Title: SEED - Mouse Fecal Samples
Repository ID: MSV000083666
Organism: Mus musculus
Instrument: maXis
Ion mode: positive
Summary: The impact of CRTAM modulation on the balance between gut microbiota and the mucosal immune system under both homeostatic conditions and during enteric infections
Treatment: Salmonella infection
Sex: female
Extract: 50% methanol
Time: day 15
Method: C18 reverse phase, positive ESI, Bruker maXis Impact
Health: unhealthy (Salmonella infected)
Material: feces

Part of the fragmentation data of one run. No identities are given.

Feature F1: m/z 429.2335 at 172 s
70.065   9.64
71.067   3.81
86.093   5.98
120.079   4.49
140.067   3.89
141.101   10.07
183.109   3.50
184.100   3.34
186.125   3.07
201.122   100.00
202.126   16.64

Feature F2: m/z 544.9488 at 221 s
72.079   4.84
84.042   3.95
84.079   7.52
86.095   17.11
91.051   7.08
102.053   5.90
110.069   25.93
119.047   20.39
120.078   11.59
129.101   24.60
132.100   8.97
136.073   100.00
137.077   15.14
143.114   5.10
147.042   5.52
159.077   5.28
185.054   4.84
185.089   5.22
187.071   4.99
201.121   18.47
202.081   7.97
221.102   3.78
230.074   14.64
231.168   5.55
233.091   18.93
238.122   5.87
244.127   5.04
249.096   5.40
250.117   4.93
261.084   6.34
286.134   6.40
327.205   3.92
393.138   4.72
413.224   4.31
452.195   4.87
453.187   3.81

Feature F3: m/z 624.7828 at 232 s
331.952   1.29
393.969   2.83
413.977   1.64
415.971   1.39
455.986   2.16
475.994   2.42
477.988   4.49
540.004   12.51
541.010   1.54
558.014   4.12
622.027   100.00
623.030   16.35

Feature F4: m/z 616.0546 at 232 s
110.071   23.93
129.103   47.05
136.073   15.75
138.127   15.75
159.076   16.15
201.122   17.79
211.142   15.75
227.096   17.59
231.121   24.95
235.117   27.20
240.133   21.89
289.941   22.29
331.948   16.77
393.963   38.04
413.980   21.26
455.979   15.95
477.985   40.89
505.734   18.20
540.003   100.00
558.012   17.38

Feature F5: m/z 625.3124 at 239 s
289.941   1.19
351.957   1.21
393.970   3.38
413.974   1.83
415.973   1.21
455.986   2.85
475.989   2.93
477.988   4.23
540.005   13.64
541.007   1.69
558.015   3.67
622.026   100.00
623.029   26.83

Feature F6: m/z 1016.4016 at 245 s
104.050   17.98
120.079   30.00
205.094   19.52
261.157   15.00
262.119   19.45
281.112   54.93
304.097   12.63
318.180   25.68
332.088   15.06
347.209   16.04
362.097   13.54
419.121   43.68
420.124   16.25
435.146   13.40
487.182   20.14
538.198   26.73
547.210   20.42
566.190   32.15
589.230   12.22
598.288   13.48
605.202   22.85
623.208   59.67
624.218   28.96
634.255   16.25
655.306   19.65
660.296   13.95
691.276   12.08
708.297   22.50
709.310   19.73
718.285   25.68
719.305   14.03
736.294   100.00
737.297   33.25
786.347   12.92
883.353   28.39
1016.401   63.48

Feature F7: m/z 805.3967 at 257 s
86.095   6.03
120.079   100.00
121.082   9.14
142.085   5.60
175.116   8.84
187.105   69.58
188.109   7.82
215.100   99.66
216.103   8.28
233.162   30.40
234.166   6.12
245.123   5.08
261.156   12.25
262.150   10.76
288.132   7.68
293.111   6.03
306.144   4.45
317.147   12.49
318.179   7.14
362.169   64.31
363.172   14.93
401.219   6.28
419.230   4.10
425.211   15.27
447.258   4.23
475.252   9.03
554.258   14.81
615.313   4.41
633.321   4.40
689.345   5.70
698.346   4.71
698.849   6.19
717.320   25.90
718.320   14.06
719.327   4.36
762.381   4.41

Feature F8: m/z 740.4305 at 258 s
72.078   8.40
86.095   7.28
120.079   11.13
129.101   15.94
136.074   5.94
143.116   22.52
147.110   6.42
171.112   36.43
172.115   8.13
199.175   9.26
213.158   16.59
216.096   8.51
219.110   6.26
225.156   15.94
227.100   7.17
227.172   7.76
239.175   10.91
242.147   8.03
242.185   7.97
257.160   6.37
258.141   9.95
270.179   100.00
271.183   10.33
275.168   14.66
341.219   6.58
345.156   11.93
355.269   15.25
383.265   42.85
384.261   9.95
388.252   18.62
454.299   7.49
468.350   6.96
496.343   6.85
551.314   8.56
567.387   6.74
568.395   6.48

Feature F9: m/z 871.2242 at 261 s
70.064   3.45
72.080   4.27
84.042   4.14
86.095   10.14
101.069   8.19
104.051   7.77
118.085   4.95
120.078   26.49
128.104   5.26
129.101   5.02
147.112   5.19
155.079   13.95
155.116   8.13
173.089   24.55
173.126   100.00
174.129   10.99
185.054   3.67
199.107   4.50
201.085   22.81
201.121   26.49
203.120   5.42
212.101   4.66
219.079   3.53
221.126   6.61
227.102   5.34
231.169   7.10
235.106   5.69
247.072   10.83
269.124   4.87
302.132   6.71
334.134   3.53
362.099   13.42
373.206   20.12
378.129   6.79
449.167   3.81
580.212   3.29

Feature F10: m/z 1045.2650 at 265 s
72.079   3.52
86.093   3.87
101.070   3.60
120.080   6.74
129.099   3.40
136.072   2.35
173.088   9.67
173.126   100.00
174.130   9.99
200.103   2.29
201.085   10.43
201.120   36.84
202.122   4.04
203.125   2.37
212.099   8.12
213.083   2.46
219.074   2.55
231.170   3.22
235.106   2.35
247.072   4.57
276.152   4.43
302.131   5.74
303.136   2.70
355.194   2.55
362.100   10.23
373.204   20.19
378.119   4.78
382.206   2.58
431.178   2.64
442.264   3.14
481.174   4.78
482.256   2.90
532.250   2.31
580.215   2.58
834.388   2.31
1037.436   3.37

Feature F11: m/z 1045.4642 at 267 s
84.042   2.83
86.095   10.17
102.054   3.29
104.051   6.40
120.078   3.78
128.105   4.52
155.079   2.93
155.119   3.99
173.092   10.28
173.126   100.00
174.093   3.39
174.131   7.84
175.135   5.19
183.110   2.72
201.082   5.55
201.121   30.96
204.081   2.86
212.101   5.05
231.169   4.77
276.140   3.74
362.097   10.17
363.103   2.86
373.208   12.96
378.124   5.69
403.197   2.90
499.301   3.07

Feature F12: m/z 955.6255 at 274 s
86.094   9.27
101.064   2.32
104.051   5.45
105.055   2.07
110.069   2.47
120.079   7.45
128.103   4.13
129.099   7.97
147.108   2.29
155.113   2.25
173.126   100.00
174.129   6.29
201.121   30.81
203.120   5.25
221.125   8.26
227.099   1.88
231.054   3.36
231.099   3.09
231.167   5.63
235.104   2.16
247.072   3.56
249.124   1.77
269.123   3.18
332.160   2.07
340.129   3.16
347.170   3.79
362.096   12.10
373.207   11.56
378.130   3.31
386.180   5.31
425.231   1.88
447.189   2.68
481.175   5.18
509.166   2.47
580.207   3.36
588.240   2.86

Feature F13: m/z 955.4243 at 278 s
86.096   4.85
101.069   8.42
104.050   3.45
110.070   5.25
118.083   7.92
120.078   11.89
121.081   2.98
128.105   5.81
129.101   7.70
147.109   4.46
155.116   5.23
173.126   100.00
174.130   11.35
175.129   3.07
185.164   2.60
201.120   34.30
202.125   4.89
212.099   5.70
219.082   2.60
221.124   6.98
227.103   3.68
231.165   7.24
247.072   3.12
258.141   5.00
269.121   3.52
285.135   2.58
362.099   9.72
363.099   2.54
373.204   8.97
374.207   3.10
378.124   4.64
386.180   6.93
481.173   3.10
544.209   2.54
580.206   2.87
588.241   3.86

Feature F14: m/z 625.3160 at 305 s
289.941   1.05
331.952   1.65
393.969   3.13
413.975   1.86
415.971   1.71
455.986   2.24
475.991   3.40
477.987   4.49
540.004   11.84
541.008   1.87
558.014   4.41
622.027   100.00
623.030   26.90

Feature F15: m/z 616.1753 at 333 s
120.077   1.79
269.936   2.06
289.937   1.91
292.925   1.68
331.951   2.68
333.947   2.04
334.933   1.91
353.957   2.18
393.971   4.86
413.975   5.86
415.970   1.99
455.989   4.36
475.993   4.53
477.987   8.37
540.005   14.42
555.165   1.81
557.102   1.72
557.162   34.20
558.018   4.34
558.168   14.61
559.162   1.62
614.180   7.73
616.175   100.00

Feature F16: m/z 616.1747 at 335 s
159.091   1.18
248.916   1.08
289.938   1.02
311.946   1.40
331.951   2.25
351.962   0.94
393.972   3.29
413.973   1.73
414.955   0.90
455.982   1.63
457.982   1.15
475.990   2.87
477.989   2.94
494.004   0.97
528.153   1.23
540.003   7.99
543.147   1.23
555.167   3.52
556.170   0.96
557.163   36.77
558.009   2.50
558.165   16.10
559.169   2.39
560.162   1.14
598.159   0.96
614.177   5.17
616.175   100.00

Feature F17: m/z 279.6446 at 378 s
71.074   3.01
81.068   7.56
86.095   22.18
98.980   3.93
104.105   60.55
105.108   3.90
112.988   45.09
118.919   20.87
124.997   27.25
131.000   12.89
135.921   12.46
136.929   34.59
140.922   4.47
154.940   4.90
162.944   80.08
166.061   18.48
178.939   3.09
180.954   17.29
184.071   100.00
192.953   18.95
198.966   9.91
207.997   4.86
210.965   9.45
222.021   3.82
240.025   6.98
240.098   6.79

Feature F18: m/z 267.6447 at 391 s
79.052   3.51
86.095   9.63
95.083   6.24
98.980   5.18
104.105   56.40
112.013   3.90
112.989   42.26
118.918   34.62
124.998   26.25
130.024   3.20
130.998   10.29
135.923   6.55
136.929   45.97
139.034   3.51
154.939   12.55
162.944   62.11
163.014   3.90
166.062   7.95
178.940   5.93
180.956   22.30
181.023   4.02
184.071   100.00
185.071   3.82
192.954   26.00
196.951   5.38
198.966   7.99
210.964   9.12
222.016   3.08
226.014   4.29

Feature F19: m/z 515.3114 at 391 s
86.094   5.82
104.105   37.50
105.108   2.04
146.980   19.91
162.945   1.67
176.991   1.16
184.071   1.63
313.271   22.95
314.275   3.28
415.221   2.62
449.196   1.01
459.245   100.00
460.250   15.58
461.253   1.46
478.259   1.20
478.327   3.75
479.329   1.41
485.774   1.42
515.308   1.60

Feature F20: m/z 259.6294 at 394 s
95.083   5.11
118.918   52.98
136.929   100.00
140.922   7.84
154.939   20.50
176.961   4.32
189.053   5.96
192.956   5.17
193.963   4.54
205.049   6.08
229.046   5.68
243.064   5.79

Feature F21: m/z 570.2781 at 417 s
124.936   6.35
142.945   3.47
146.977   2.37
216.985   5.86
465.233   91.75
466.234   22.57
467.239   2.57
482.282   2.03
483.244   100.00
484.246   25.10
485.245   5.22
511.280   2.64
570.275   11.37

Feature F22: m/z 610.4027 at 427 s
71.083   2.95
83.083   4.09
85.100   4.13
106.048   6.17
155.009   14.28
173.019   7.20
184.074   3.33
200.949   4.43
425.400   100.00
426.399   30.71
427.406   3.83
438.394   14.21
439.378   3.60
505.361   6.67

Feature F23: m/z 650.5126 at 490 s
81.068   3.06
123.112   3.54
308.292   11.25
310.300   2.95
320.867   3.02
326.304   15.31
327.303   3.43
406.275   2.91
534.523   13.13
535.523   6.34
552.534   100.00
553.540   41.28
554.535   5.35
632.501   3.17
647.466   3.13
648.464   3.17

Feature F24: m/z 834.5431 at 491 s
184.069   7.14
265.011   4.01
282.277   2.32
283.017   53.91
348.289   35.45
349.288   7.46
428.247   4.49
552.532   8.62
553.538   5.53
574.414   2.53
574.516   100.00
575.516   37.38
576.515   8.89
592.526   7.02
593.527   5.15
636.478   2.32
654.483   5.44
672.491   60.55
673.492   28.47
674.500   6.30
834.547   93.90

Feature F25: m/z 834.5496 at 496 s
138.056   1.70
184.071   5.08
185.038   2.15
204.088   2.36
265.005   2.07
283.019   36.04
284.021   4.20
326.308   2.17
348.286   27.03
349.290   4.67
428.246   2.03
552.534   6.82
574.515   100.00
575.516   41.33
576.520   8.14
592.529   4.20
593.525   2.94
654.477   1.94
672.491   43.46
673.493   9.14
674.496   4.36
751.529   1.67
834.544   82.86

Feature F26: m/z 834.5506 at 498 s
184.069   3.07
283.016   52.29
284.021   4.54
348.286   24.73
349.291   6.90
377.231   1.66
428.247   1.96
552.533   11.27
574.517   100.00
575.521   43.38
576.522   5.66
577.531   2.00
592.524   9.53
593.529   2.15
594.534   1.89
654.479   2.94
655.493   2.02
672.492   38.31
673.496   17.59
674.490   4.38
834.546   77.83

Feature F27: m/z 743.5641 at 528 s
86.095   9.33
146.978   13.05
184.073   5.76
359.253   6.11
538.516   5.86
539.517   6.55
560.501   100.00
561.502   33.62
562.508   7.33
684.492   69.78
685.495   28.74
686.495   9.53
743.568   74.85

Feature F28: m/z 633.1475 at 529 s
104.104   1.40
184.070   4.78
207.032   1.50
225.051   3.03
268.996   2.65
281.048   1.63
301.055   1.72
311.291   2.29
329.240   5.44
343.016   1.47
355.073   1.65
356.071   2.38
357.065   7.13
358.072   1.47
373.098   1.42
571.376   4.69
572.364   1.54
630.361   1.74
630.437   1.49
631.453   1.81
633.148   100.00

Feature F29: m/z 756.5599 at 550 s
184.072   1.11
184.885   0.53
502.336   0.71
594.509   0.56
756.559   100.00

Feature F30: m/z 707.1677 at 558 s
138.055   4.12
184.072   20.59
184.883   4.68
200.954   2.59
520.511   2.68
528.477   8.61
538.519   5.83
539.521   3.01
566.546   3.04
567.550   3.63
652.467   5.40
704.636   2.55
707.168   100.00

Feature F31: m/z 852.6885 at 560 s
283.015   3.28
362.297   1.34
363.304   2.91
567.561   1.17
588.528   2.19
589.539   3.73
686.517   3.32
687.514   4.75
688.513   2.40
848.571   1.41
849.565   3.49
850.569   3.58
850.672   1.44
852.690   100.00

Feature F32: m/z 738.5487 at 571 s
558.481   2.56
559.491   0.71
682.476   2.16
738.548   100.00

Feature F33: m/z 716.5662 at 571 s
135.113   1.60
184.071   34.35
185.076   1.72
247.241   1.90
252.267   22.07
253.269   3.69
254.246   1.34
264.266   100.00
265.270   21.29
266.274   3.38
272.256   3.86
273.259   1.13
282.277   10.15
283.279   2.34
506.491   8.02
507.498   2.66
518.491   25.98
519.495   9.16
520.506   5.62
521.513   2.28
536.501   14.55
537.507   6.68
538.510   1.76
698.553   6.74
699.559   2.16

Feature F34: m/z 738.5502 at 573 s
184.887   5.49
226.948   5.09
352.795   5.54
446.719   5.04
558.485   33.64
559.486   13.23
560.500   5.65
572.491   5.49
682.478   46.78
683.475   7.46
735.452   4.58
735.490   6.05
738.546   100.00

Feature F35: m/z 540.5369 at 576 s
184.890   16.02
200.949   13.39
256.261   73.29
257.265   15.33
264.271   7.15
274.268   5.17
282.278   14.65
283.261   20.80
284.264   6.76
284.294   30.54
285.294   7.79
295.148   3.62
299.301   5.21
311.140   3.53
311.293   62.11
312.298   13.92
490.504   3.92
499.272   4.87
537.338   5.38
537.587   5.94
537.618   9.22
538.340   3.79
538.591   5.00
540.534   100.00

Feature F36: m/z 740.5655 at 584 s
147.060   2.41
149.041   1.73
200.948   2.46
218.914   1.54
263.127   1.42
299.058   1.99
336.924   2.34
384.776   1.54
461.261   1.95
486.345   2.17
558.482   7.50
559.485   1.43
560.494   1.95
682.478   5.77
683.486   3.11
738.542   2.72
740.563   100.00

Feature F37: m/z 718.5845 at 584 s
123.040   2.69
158.962   2.91
184.071   100.00
185.075   4.99
216.919   1.98
226.946   2.97
254.283   3.98
264.267   2.13
266.283   7.30
267.288   2.91
272.257   5.88
273.260   2.58
282.276   3.67
284.293   13.71
284.815   3.04
302.304   2.58
310.831   2.00
320.873   2.05
341.307   2.05
520.508   6.62
538.517   57.76
539.518   22.81
540.527   3.70
556.526   12.22
557.533   5.47
716.390   2.69
716.536   2.26

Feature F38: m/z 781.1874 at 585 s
158.964   22.75
200.949   35.55
216.920   25.24
226.952   18.77
352.804   15.11
645.550   22.60
779.521   17.60
781.187   100.00

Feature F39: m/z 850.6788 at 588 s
200.950   1.56
226.949   2.33
309.128   0.99
362.303   1.32
588.534   2.11
645.548   0.92
686.506   4.99
687.493   1.22
848.556   1.84
850.675   100.00

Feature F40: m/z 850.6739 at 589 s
158.961   1.44
226.949   3.43
282.285   0.78
588.531   1.73
686.505   3.92
687.506   1.00
848.557   0.96
850.674   100.00
